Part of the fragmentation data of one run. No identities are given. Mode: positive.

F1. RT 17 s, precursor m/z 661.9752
(191.971,8)  (243.937,7)  (282.830,6)
(300.970,13)  (305.990,9)  (306.929,9)
(329.948,7)  (352.947,10)  (382.893,10)
(388.936,7)  (455.979,8)  (464.775,9)
(471.210,9)  (477.994,8)  (540.006,15)
(583.287,7)  (617.992,8)  (622.033,100)
(622.261,8)  (625.842,7)  (629.778,8)
(630.627,8)

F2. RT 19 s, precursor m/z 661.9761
(246.937,16)  (306.863,10)  (320.947,12)
(322.874,12)  (351.946,10)  (373.965,9)
(390.911,11)  (413.980,9)  (442.750,8)
(448.442,13)  (457.979,10)  (502.601,8)
(510.900,9)  (540.002,8)  (558.025,13)
(558.064,8)  (602.006,8)  (622.026,100)
(622.146,11)  (622.267,8)  (633.796,9)
(644.666,14)

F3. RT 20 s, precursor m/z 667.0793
(149.944,3)  (213.923,3)  (281.260,4)
(290.935,3)  (329.953,3)  (353.959,3)
(361.160,3)  (374.015,3)  (415.978,3)
(421.182,4)  (433.992,4)  (435.935,4)
(455.983,3)  (456.533,3)  (477.998,3)
(478.965,3)  (540.011,13)  (540.361,4)
(621.442,3)  (622.024,100)  (623.030,18)
(624.034,3)

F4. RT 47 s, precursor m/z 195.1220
(68.050,5)  (104.053,22)  (105.048,7)
(131.060,100)  (132.061,21)  (150.966,5)
(160.068,6)  (161.064,5)  (171.004,4)
(179.046,5)

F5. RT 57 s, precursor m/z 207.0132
(80.063,8)  (89.119,13)  (117.052,9)
(119.059,10)  (119.075,11)  (131.057,26)
(132.071,28)  (134.081,9)  (144.063,11)
(145.077,21)  (156.076,9)  (159.064,9)
(159.092,100)  (159.121,10)  (160.093,9)
(171.035,14)  (171.090,9)  (173.070,8)
(187.087,70)  (188.101,12)  (189.103,11)
(205.105,8)

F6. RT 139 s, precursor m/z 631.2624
(172.984,15)  (215.120,13)  (222.904,12)
(230.943,10)  (236.978,11)  (256.964,10)
(307.168,100)  (308.164,13)  (361.137,10)
(414.799,12)  (450.887,10)  (451.208,13)
(469.217,47)  (469.261,13)  (469.300,10)
(470.208,19)  (470.235,21)  (471.793,12)
(478.964,12)  (519.752,14)  (526.839,10)
(631.263,11)

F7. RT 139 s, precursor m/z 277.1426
(98.975,11)  (119.066,10)  (131.947,9)
(132.961,12)  (133.075,37)  (145.075,100)
(146.073,9)  (147.084,11)  (160.144,10)
(177.003,9)  (187.079,9)  (191.972,10)
(195.083,9)  (205.079,10)  (221.088,9)
(222.097,9)  (223.091,9)  (236.104,14)
(241.136,12)  (244.114,11)  (248.107,17)
(251.133,22)

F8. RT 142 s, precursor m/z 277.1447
(98.970,28)  (115.071,15)  (131.058,13)
(132.071,20)  (133.076,18)  (133.963,15)
(145.077,100)  (146.071,12)  (150.978,13)
(173.961,26)  (178.897,12)  (183.100,18)
(196.079,13)  (201.041,21)  (201.108,13)
(205.986,13)  (215.118,19)  (235.116,15)
(236.109,22)  (248.098,13)  (251.130,16)
(257.128,23)

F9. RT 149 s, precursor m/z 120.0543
(92.046,100)  (118.050,66)  (120.057,79)

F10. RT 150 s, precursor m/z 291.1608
(131.062,24)  (132.068,26)  (133.075,14)
(145.076,12)  (146.086,10)  (157.086,8)
(158.081,11)  (159.095,16)  (168.928,7)
(173.109,11)  (174.113,9)  (183.092,10)
(197.112,9)  (209.108,7)  (213.143,14)
(236.109,8)  (255.150,33)  (256.158,9)
(273.160,33)  (274.168,10)  (275.125,11)
(291.162,100)

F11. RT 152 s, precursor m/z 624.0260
(393.971,2)  (455.989,2)  (475.993,2)
(477.989,5)  (540.006,10)  (558.013,4)
(622.029,100)  (624.033,2)

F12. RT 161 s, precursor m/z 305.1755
(85.952,10)  (113.059,16)  (132.065,10)
(145.078,42)  (151.105,10)  (171.087,9)
(173.108,26)  (186.121,11)  (187.125,22)
(188.128,10)  (210.094,9)  (215.119,39)
(233.155,10)  (239.144,9)  (242.065,9)
(245.085,9)  (253.142,10)  (258.057,16)
(259.069,12)  (271.142,9)  (288.119,9)
(305.176,100)

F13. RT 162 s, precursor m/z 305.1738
(98.974,28)  (131.904,27)  (132.069,63)
(145.075,29)  (146.083,29)  (156.088,27)
(159.094,23)  (164.928,23)  (171.095,69)
(173.107,100)  (187.121,95)  (210.105,25)
(215.122,91)  (224.891,28)  (233.124,32)
(236.106,21)  (248.223,24)  (251.120,23)
(258.067,31)  (272.181,29)  (289.144,29)
(297.990,26)

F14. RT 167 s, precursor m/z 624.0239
(393.972,3)  (413.976,3)  (475.992,2)
(477.988,5)  (540.005,12)  (541.004,2)
(558.012,3)  (622.028,100)

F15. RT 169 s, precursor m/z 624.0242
(351.959,2)  (393.970,3)  (415.971,3)
(455.989,2)  (477.988,5)  (540.007,14)
(558.018,5)  (622.028,100)

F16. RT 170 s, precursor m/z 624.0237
(331.956,3)  (393.972,4)  (413.977,3)
(415.972,2)  (455.990,2)  (475.995,5)
(477.989,7)  (540.006,14)  (558.014,5)
(622.029,100)  (624.031,2)

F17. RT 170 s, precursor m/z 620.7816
(269.936,6)  (288.927,5)  (289.945,11)
(290.929,7)  (291.941,5)  (311.950,8)
(331.952,8)  (349.965,5)  (351.961,15)
(373.964,7)  (391.968,8)  (393.972,22)
(413.975,20)  (415.971,18)  (455.989,14)
(457.979,12)  (475.996,20)  (477.989,43)
(494.000,6)  (540.005,100)  (541.008,10)
(558.016,32)

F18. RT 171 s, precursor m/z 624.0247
(393.971,3)  (413.979,2)  (455.984,3)
(475.994,3)  (477.991,4)  (540.005,14)
(558.017,5)  (622.029,100)  (624.031,2)

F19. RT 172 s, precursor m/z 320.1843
(111.043,12)  (111.102,8)  (132.087,9)
(132.105,8)  (145.073,9)  (156.071,10)
(157.076,9)  (158.102,9)  (171.872,8)
(173.086,12)  (173.109,10)  (201.112,8)
(209.100,9)  (216.067,9)  (248.105,16)
(263.128,9)  (274.138,27)  (274.222,9)
(275.130,13)  (290.907,9)  (291.161,100)
(292.167,25)

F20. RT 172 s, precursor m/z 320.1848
(107.973,10)  (145.071,14)  (202.106,10)
(203.121,9)  (211.107,9)  (217.847,12)
(235.095,10)  (248.106,22)  (249.108,13)
(257.108,10)  (261.321,12)  (263.141,11)
(271.135,10)  (274.133,32)  (281.911,10)
(291.159,100)  (292.164,28)  (293.161,10)
(301.156,11)  (303.163,19)  (304.173,10)
(318.172,9)

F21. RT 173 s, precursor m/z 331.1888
(132.073,19)  (133.074,11)  (148.118,9)
(149.054,21)  (165.089,9)  (171.089,17)
(173.104,11)  (183.089,9)  (184.101,14)
(190.833,9)  (197.108,12)  (199.124,100)
(200.127,24)  (210.102,9)  (215.115,9)
(265.144,10)  (274.980,9)  (289.927,10)
(291.161,16)  (314.201,10)  (315.178,12)
(331.193,52)

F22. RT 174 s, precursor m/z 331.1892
(60.006,7)  (116.144,7)  (131.062,6)
(132.067,22)  (133.076,12)  (145.073,12)
(147.084,6)  (157.076,6)  (170.089,8)
(171.879,6)  (172.064,7)  (184.104,9)
(185.109,8)  (199.124,100)  (200.131,18)
(201.149,6)  (235.123,7)  (236.088,6)
(236.109,12)  (251.130,7)  (289.152,8)
(331.194,40)

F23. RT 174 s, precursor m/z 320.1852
(132.068,25)  (134.073,25)  (145.072,63)
(146.078,23)  (154.040,23)  (159.094,22)
(185.110,22)  (187.125,57)  (188.958,27)
(211.120,24)  (215.106,24)  (229.138,29)
(238.124,29)  (239.843,26)  (247.112,26)
(248.112,22)  (249.114,23)  (275.161,23)
(291.159,100)  (303.127,23)  (303.164,26)
(304.170,23)

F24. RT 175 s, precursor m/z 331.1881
(98.094,9)  (105.033,9)  (131.057,28)
(132.070,33)  (133.077,17)  (145.076,32)
(149.060,19)  (156.073,11)  (157.072,11)
(171.090,11)  (183.091,10)  (183.913,11)
(184.099,14)  (185.106,15)  (187.120,9)
(199.126,100)  (200.127,15)  (201.141,15)
(209.128,10)  (210.116,9)  (223.911,11)
(331.190,62)

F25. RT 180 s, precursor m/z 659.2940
(69.973,8)  (222.963,8)  (237.909,9)
(243.150,9)  (244.142,8)  (261.154,8)
(293.163,8)  (317.184,10)  (335.128,9)
(335.195,100)  (335.243,12)  (336.199,46)
(351.178,8)  (358.892,7)  (360.903,9)
(406.202,8)  (489.980,8)  (497.251,76)
(498.255,21)  (499.252,12)  (625.041,9)
(659.296,50)

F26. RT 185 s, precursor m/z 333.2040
(131.083,15)  (132.067,40)  (133.071,14)
(135.084,11)  (145.080,21)  (149.060,33)
(157.076,12)  (159.091,12)  (161.109,11)
(170.895,10)  (172.096,11)  (183.095,24)
(201.058,11)  (201.104,11)  (205.920,12)
(245.128,11)  (274.980,12)  (283.905,14)
(285.149,10)  (287.923,14)  (295.896,12)
(333.206,100)

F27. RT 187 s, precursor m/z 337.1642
(105.006,13)  (109.063,12)  (119.060,11)
(131.058,11)  (132.069,13)  (133.071,12)
(147.089,13)  (158.088,10)  (159.092,20)
(173.110,63)  (174.113,26)  (184.078,12)
(187.126,12)  (201.103,100)  (201.130,19)
(213.982,10)  (256.962,10)  (261.103,13)
(291.163,36)  (291.273,13)  (309.174,11)
(335.215,11)

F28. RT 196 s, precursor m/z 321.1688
(65.897,6)  (83.048,6)  (119.059,22)
(131.060,10)  (132.072,6)  (133.075,10)
(145.077,23)  (146.081,11)  (148.058,7)
(161.079,7)  (169.075,6)  (170.083,10)
(174.134,6)  (177.167,6)  (183.091,9)
(185.110,33)  (203.119,100)  (204.123,11)
(235.098,9)  (236.104,7)  (269.132,7)
(303.158,11)

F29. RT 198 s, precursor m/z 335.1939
(90.081,6)  (105.942,6)  (118.968,5)
(131.063,10)  (132.069,14)  (145.077,12)
(147.089,5)  (159.100,6)  (174.108,5)
(179.115,5)  (185.108,7)  (186.110,5)
(187.118,5)  (215.154,41)  (216.150,8)
(236.865,7)  (243.150,100)  (244.157,8)
(261.156,9)  (317.190,5)  (333.205,5)
(335.196,46)

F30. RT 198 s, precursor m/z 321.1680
(113.062,12)  (119.063,37)  (131.061,58)
(133.081,12)  (156.066,12)  (169.079,12)
(173.103,12)  (183.095,14)  (185.107,36)
(186.112,17)  (187.093,12)  (197.024,14)
(203.119,100)  (204.124,16)  (236.109,18)
(248.117,13)  (278.012,14)  (290.102,12)
(303.165,13)  (304.177,13)  (319.166,24)
(321.166,32)

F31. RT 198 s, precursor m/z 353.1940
(125.097,9)  (131.072,8)  (143.108,14)
(167.077,7)  (171.077,7)  (186.064,8)
(197.888,7)  (211.101,100)  (223.136,7)
(223.944,8)  (234.094,10)  (250.015,9)
(251.132,10)  (271.047,8)  (286.912,7)
(287.923,7)  (307.160,8)  (308.108,7)
(310.192,7)  (320.165,9)  (351.198,8)
(353.197,12)

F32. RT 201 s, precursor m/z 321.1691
(107.061,29)  (142.913,11)  (145.083,21)
(147.092,12)  (185.108,41)  (187.126,39)
(188.133,12)  (200.122,42)  (201.125,25)
(203.114,11)  (235.098,11)  (236.107,15)
(246.179,13)  (247.096,11)  (255.151,11)
(276.153,18)  (293.176,32)  (303.165,39)
(304.163,17)  (319.166,11)  (319.190,11)
(321.171,100)

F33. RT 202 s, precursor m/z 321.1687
(119.062,14)  (172.132,14)  (173.104,15)
(185.108,22)  (187.122,26)  (200.112,19)
(203.117,18)  (221.081,24)  (228.115,14)
(234.092,24)  (235.115,14)  (236.108,100)
(237.115,13)  (242.183,13)  (248.098,13)
(258.184,15)  (262.122,18)  (293.175,22)
(295.182,13)  (303.164,46)  (308.124,18)
(321.166,53)

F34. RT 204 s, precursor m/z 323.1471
(128.925,8)  (131.060,8)  (132.082,8)
(159.095,8)  (181.072,9)  (211.097,15)
(221.080,8)  (234.093,19)  (235.100,25)
(236.106,100)  (237.108,14)  (244.059,10)
(246.100,9)  (247.093,9)  (250.122,41)
(251.123,12)  (254.053,8)  (262.132,11)
(263.128,13)  (266.912,10)  (294.110,14)
(308.128,13)

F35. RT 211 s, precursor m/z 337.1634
(123.130,10)  (132.066,11)  (145.082,10)
(147.048,15)  (175.072,10)  (178.908,13)
(221.084,17)  (234.959,9)  (235.102,22)
(236.108,80)  (237.070,11)  (237.114,25)
(250.122,12)  (261.119,11)  (265.332,9)
(274.940,9)  (318.156,10)  (319.141,16)
(322.014,10)  (322.134,21)  (322.192,11)
(337.165,100)

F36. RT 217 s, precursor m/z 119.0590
(92.049,14)  (93.051,9)  (93.965,5)
(119.059,100)

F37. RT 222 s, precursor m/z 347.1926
(145.079,11)  (145.108,12)  (159.059,11)
(169.055,14)  (173.117,14)  (174.071,12)
(184.100,11)  (236.108,21)  (237.153,12)
(248.107,27)  (263.135,13)  (270.118,11)
(272.930,12)  (274.129,13)  (288.146,14)
(301.151,13)  (303.159,100)  (304.172,20)
(304.184,17)  (315.362,13)  (331.193,14)
(347.192,12)

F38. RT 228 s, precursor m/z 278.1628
(48.948,22)  (124.105,23)  (130.081,23)
(156.887,20)  (158.079,24)  (168.796,21)
(171.106,21)  (175.088,27)  (179.052,26)
(201.044,37)  (215.103,23)  (222.107,100)
(223.113,61)  (224.117,35)  (234.084,38)
(235.090,54)  (236.114,32)  (237.126,24)
(250.157,22)  (258.222,28)  (261.135,23)
(264.137,23)

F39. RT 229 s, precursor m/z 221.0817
(98.972,5)  (99.980,6)  (114.032,9)
(137.172,6)  (144.054,7)  (156.089,5)
(164.043,6)  (164.872,5)  (167.062,7)
(169.050,5)  (169.070,7)  (180.086,4)
(183.779,9)  (185.067,4)  (192.057,4)
(193.064,6)  (194.072,8)  (195.078,6)
(196.082,6)  (202.986,6)  (204.058,11)
(221.083,100)

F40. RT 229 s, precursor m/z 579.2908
(104.992,15)  (164.931,12)  (186.995,10)
(216.945,11)  (285.188,11)  (290.141,13)
(291.164,59)  (292.166,26)  (293.156,13)
(302.223,61)  (303.229,20)  (314.085,11)
(330.975,11)  (369.218,11)  (467.381,11)
(483.194,11)  (492.171,16)  (493.478,12)
(494.185,12)  (536.240,20)  (537.245,17)
(579.299,100)

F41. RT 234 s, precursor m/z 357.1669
(68.021,11)  (102.098,11)  (147.113,10)
(195.078,11)  (196.093,13)  (197.088,12)
(208.057,11)  (210.102,11)  (221.084,18)
(228.160,12)  (235.098,61)  (235.143,12)
(236.106,100)  (237.108,17)  (237.140,9)
(238.115,9)  (252.130,10)  (293.994,9)
(310.973,12)  (341.222,11)  (342.143,16)
(357.171,72)

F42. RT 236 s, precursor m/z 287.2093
(97.066,8)  (132.067,29)  (145.075,21)
(146.084,20)  (147.085,7)  (160.101,7)
(167.057,8)  (188.131,8)  (229.166,13)
(236.097,8)  (243.186,40)  (243.225,8)
(247.098,18)  (248.106,35)  (263.131,9)
(267.985,7)  (269.083,8)  (270.160,7)
(271.122,8)  (271.181,100)  (272.183,26)
(274.133,9)

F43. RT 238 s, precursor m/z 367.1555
(144.009,6)  (164.958,6)  (171.093,6)
(201.081,6)  (216.125,9)  (221.073,7)
(236.108,10)  (266.071,7)  (269.119,7)
(279.070,15)  (280.073,11)  (297.122,6)
(306.066,7)  (313.968,6)  (322.119,10)
(322.144,10)  (324.106,11)  (325.099,7)
(329.233,6)  (336.150,16)  (365.197,6)
(367.158,100)

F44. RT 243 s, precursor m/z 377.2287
(85.989,16)  (97.062,17)  (109.103,14)
(119.057,19)  (131.061,21)  (132.066,25)
(133.076,51)  (133.095,16)  (145.077,27)
(159.090,15)  (161.074,18)  (215.123,17)
(215.155,16)  (227.152,28)  (233.197,17)
(237.112,15)  (238.127,16)  (245.163,100)
(246.170,22)  (247.185,18)  (375.222,21)
(375.259,20)

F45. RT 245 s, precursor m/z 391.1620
(131.090,8)  (158.082,17)  (158.110,8)
(159.049,7)  (159.092,10)  (181.076,8)
(182.079,12)  (210.102,9)  (211.099,13)
(233.083,31)  (234.088,31)  (235.095,12)
(236.108,20)  (241.133,17)  (245.069,8)
(247.105,15)  (344.259,8)  (364.190,8)
(373.216,8)  (376.189,18)  (389.270,8)
(391.167,100)

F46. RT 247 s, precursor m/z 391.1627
(101.056,24)  (132.069,21)  (133.103,21)
(145.042,25)  (158.090,26)  (183.092,22)
(196.107,28)  (201.945,24)  (207.052,21)
(211.092,28)  (215.129,21)  (225.133,23)
(233.079,100)  (234.095,83)  (236.108,22)
(250.138,26)  (279.247,21)  (291.160,24)
(371.202,21)  (375.220,21)  (376.145,26)
(389.144,21)

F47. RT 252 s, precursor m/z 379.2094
(118.973,12)  (119.062,13)  (145.074,11)
(168.133,12)  (196.107,16)  (211.103,13)
(221.105,13)  (228.100,12)  (234.105,15)
(235.096,21)  (236.108,100)  (247.115,13)
(251.120,12)  (260.139,13)  (282.867,13)
(302.224,14)  (359.160,11)  (359.209,12)
(361.194,11)  (363.242,15)  (364.203,16)
(365.196,15)

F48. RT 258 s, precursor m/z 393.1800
(131.060,19)  (159.054,15)  (185.112,11)
(195.125,11)  (211.091,10)  (236.112,11)
(244.988,12)  (250.018,10)  (252.888,10)
(261.161,11)  (272.949,12)  (282.122,13)
(307.198,10)  (312.898,13)  (350.128,67)
(351.111,10)  (352.134,10)  (364.159,10)
(377.170,13)  (391.194,18)  (391.226,17)
(393.182,100)

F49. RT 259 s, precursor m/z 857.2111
(219.176,100)  (220.180,13)  (221.181,4)
(622.029,28)  (623.032,5)

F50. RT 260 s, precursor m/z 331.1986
(109.067,12)  (119.061,12)  (131.061,27)
(132.067,19)  (145.073,15)  (150.107,12)
(157.081,12)  (173.071,29)  (178.161,11)
(183.097,12)  (201.101,13)  (247.944,12)
(271.186,16)  (272.178,13)  (281.161,19)
(283.187,24)  (299.179,100)  (300.185,13)
(301.192,11)  (313.192,37)  (315.206,31)
(315.250,19)

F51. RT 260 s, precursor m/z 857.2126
(104.107,4)  (155.084,3)  (219.176,100)
(220.181,11)  (221.180,4)  (254.976,4)
(443.009,3)  (472.247,4)  (478.859,4)
(557.684,3)  (612.227,5)  (622.029,12)
(623.024,5)  (637.853,4)  (666.230,3)
(672.801,4)  (724.319,4)  (734.706,3)
(745.786,4)  (772.008,4)  (776.646,4)
(778.730,4)

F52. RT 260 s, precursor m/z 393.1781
(98.978,17)  (121.103,12)  (149.022,13)
(154.995,13)  (159.129,17)  (169.140,15)
(184.888,11)  (224.126,12)  (234.088,11)
(235.104,19)  (236.103,12)  (250.120,18)
(251.131,11)  (251.171,13)  (266.162,13)
(337.122,13)  (350.134,14)  (351.135,24)
(352.124,12)  (373.209,12)  (383.208,13)
(393.180,100)

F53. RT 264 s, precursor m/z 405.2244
(119.059,10)  (131.056,15)  (132.023,9)
(147.075,9)  (158.080,9)  (159.055,10)
(168.959,9)  (198.118,9)  (211.132,10)
(213.132,9)  (227.161,9)  (228.153,10)
(237.110,10)  (255.149,66)  (256.155,18)
(257.149,10)  (271.198,10)  (287.177,100)
(288.177,22)  (289.183,9)  (391.257,9)
(402.232,9)

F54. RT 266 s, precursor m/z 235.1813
(119.087,11)  (128.059,9)  (133.103,9)
(147.083,9)  (155.106,9)  (157.101,9)
(159.083,8)  (161.097,9)  (173.123,9)
(177.069,11)  (177.134,22)  (184.126,10)
(187.120,9)  (201.131,12)  (202.135,10)
(203.147,9)  (211.092,11)  (216.172,11)
(217.158,100)  (218.163,9)  (221.115,9)
(233.192,71)

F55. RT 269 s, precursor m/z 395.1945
(97.098,7)  (104.994,8)  (145.081,7)
(164.920,8)  (167.111,8)  (180.986,7)
(184.078,8)  (247.150,7)  (248.095,6)
(249.126,7)  (265.144,10)  (275.132,14)
(286.117,7)  (289.149,16)  (302.137,10)
(321.140,7)  (339.130,8)  (350.125,8)
(351.130,14)  (393.177,23)  (393.232,10)
(395.196,100)

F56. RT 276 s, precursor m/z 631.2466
(184.891,9)  (230.138,10)  (286.154,10)
(300.232,10)  (324.108,9)  (326.979,9)
(327.123,100)  (328.125,41)  (344.990,9)
(345.141,13)  (361.217,9)  (373.865,12)
(395.074,9)  (405.280,13)  (406.289,10)
(441.166,9)  (448.291,10)  (448.345,11)
(529.842,9)  (533.331,11)  (534.314,9)
(543.890,9)

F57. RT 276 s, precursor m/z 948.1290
(90.987,12)  (204.929,9)  (291.185,15)
(327.122,100)  (327.182,12)  (328.128,47)
(329.128,9)  (502.013,9)  (521.985,13)
(540.302,10)  (594.754,9)  (638.336,11)
(713.762,12)  (715.825,10)  (719.100,11)
(754.119,10)  (762.810,11)  (777.777,10)
(786.720,14)  (797.825,15)  (915.870,12)
(922.011,10)

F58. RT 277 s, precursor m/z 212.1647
(56.997,21)  (114.945,18)  (121.099,20)
(121.833,17)  (140.050,18)  (156.069,14)
(157.089,14)  (165.825,19)  (167.061,34)
(169.075,15)  (177.040,18)  (182.079,18)
(183.076,17)  (184.089,100)  (185.064,17)
(185.095,18)  (194.070,20)  (194.100,17)
(195.082,63)  (197.074,15)  (210.086,73)
(212.162,18)

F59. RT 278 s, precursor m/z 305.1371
(132.066,15)  (144.066,12)  (144.095,14)
(145.078,13)  (196.174,12)  (201.137,19)
(227.152,13)  (229.134,29)  (248.116,12)
(249.108,14)  (250.085,26)  (251.098,16)
(261.955,12)  (263.087,12)  (264.100,15)
(276.106,19)  (277.106,12)  (285.229,17)
(286.234,15)  (287.123,18)  (303.213,19)
(305.140,100)

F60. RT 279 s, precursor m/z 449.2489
(119.059,17)  (131.061,17)  (132.078,13)
(146.095,12)  (149.100,11)  (173.075,11)
(222.960,12)  (263.122,12)  (271.181,12)
(281.161,15)  (282.172,12)  (299.178,54)
(313.194,34)  (314.194,30)  (315.203,14)
(315.289,12)  (326.874,13)  (331.202,100)
(332.207,40)  (417.219,13)  (431.290,12)
(449.250,57)

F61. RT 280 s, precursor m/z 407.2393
(51.955,12)  (104.998,21)  (217.120,10)
(235.101,21)  (235.896,10)  (236.105,61)
(253.084,11)  (256.168,10)  (293.119,10)
(331.891,10)  (335.250,10)  (342.903,12)
(349.143,10)  (356.246,10)  (362.140,10)
(371.225,17)  (375.208,10)  (379.213,12)
(389.229,14)  (391.214,11)  (392.218,14)
(407.242,100)

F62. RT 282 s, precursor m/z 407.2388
(62.953,11)  (184.073,13)  (211.094,12)
(222.119,17)  (223.096,18)  (225.011,13)
(231.098,12)  (236.105,100)  (237.108,19)
(250.126,21)  (271.843,11)  (292.231,13)
(308.859,11)  (338.176,12)  (348.226,11)
(372.220,12)  (374.235,13)  (389.262,12)
(390.196,13)  (392.219,15)  (393.286,11)
(407.243,56)

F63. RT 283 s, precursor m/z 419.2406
(77.986,5)  (85.941,5)  (104.991,8)
(119.061,17)  (132.067,10)  (164.923,5)
(185.109,8)  (201.103,7)  (217.132,5)
(227.150,5)  (228.178,6)  (239.178,5)
(241.172,8)  (251.161,7)  (269.167,59)
(270.171,9)  (272.132,6)  (287.182,7)
(301.193,100)  (302.197,20)  (367.133,6)
(419.243,27)

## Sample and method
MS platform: impact
Study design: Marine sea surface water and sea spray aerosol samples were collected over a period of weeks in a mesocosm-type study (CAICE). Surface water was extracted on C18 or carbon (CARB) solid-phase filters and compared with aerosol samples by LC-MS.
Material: sea surface water
Method: injection 20 uL
Extract: carbon solid-phase filter
Data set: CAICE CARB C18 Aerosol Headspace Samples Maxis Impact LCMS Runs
